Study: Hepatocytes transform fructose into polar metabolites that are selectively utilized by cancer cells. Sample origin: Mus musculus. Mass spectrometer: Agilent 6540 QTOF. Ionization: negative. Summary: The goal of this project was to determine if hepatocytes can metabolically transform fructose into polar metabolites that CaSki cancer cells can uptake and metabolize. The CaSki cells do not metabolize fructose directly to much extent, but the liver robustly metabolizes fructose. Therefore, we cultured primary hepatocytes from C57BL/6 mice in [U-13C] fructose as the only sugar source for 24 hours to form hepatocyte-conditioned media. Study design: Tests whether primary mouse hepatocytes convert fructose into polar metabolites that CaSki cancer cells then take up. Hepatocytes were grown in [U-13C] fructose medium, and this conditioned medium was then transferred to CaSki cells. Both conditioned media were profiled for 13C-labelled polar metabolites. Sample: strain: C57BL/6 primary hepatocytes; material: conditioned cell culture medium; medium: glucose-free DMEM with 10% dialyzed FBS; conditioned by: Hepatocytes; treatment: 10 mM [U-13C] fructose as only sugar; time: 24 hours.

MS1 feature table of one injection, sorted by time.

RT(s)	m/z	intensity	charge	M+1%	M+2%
621	350.922	1.4e3	-	-	-
622	242.995	9.6e2	-	-	-
622	176.958	7.7e2	-	-	-
622	214.834	6.8e2	-	-	-
623	150.998	1.2e3	-	-	-
624	288.976	2.5e3	-	-	-
624	216.982	1.9e3	-	-	-
624	182.999	1.6e3	-	-	-
625	177.039	1.8e3	-	-	-
625	262.956	1.3e3	-	-	-
625	128.037	8.2e2	-	-	-
625	117.957	7.0e2	-	-	-
626	177.004	1.6e3	-	-	-
626	490.973	1.3e3	-	-	-
626	234.924	1.0e3	-	-	-
626	330.910	1.0e3	-	-	-
626	252.934	9.1e2	-	-	-
626	280.987	9.1e2	-	-	-
626	191.135	8.9e2	-	-	-
626	172.025	8.1e2	-	-	-
626	866.363	7.0e2	2	91	-
627	192.027	1.9e3	-	-	-
627	189.037	1.3e3	-	-	-
627	118.998	1.0e3	-	-	-
627	194.872	6.9e2	-	-	-
628	163.027	2.4e3	-	-	-
628	158.994	1.1e3	-	-	-
628	241.002	9.0e2	-	-	-
629	154.067	1.0e3	-	-	-
629	394.887	7.1e2	-	-	-
630	562.877	2.4e3	-	-	-
630	333.064	1.9e3	-	-	-
630	149.011	1.1e3	-	-	-
630	262.961	9.3e2	-	-	-
630	290.995	6.8e2	-	-	-
631	338.907	9.0e2	-	-	-
631	176.962	8.7e2	-	-	-
632	138.987	2.7e3	-	-	-
632	180.996	8.3e2	-	-	-
634	212.916	9.2e2	-	-	-
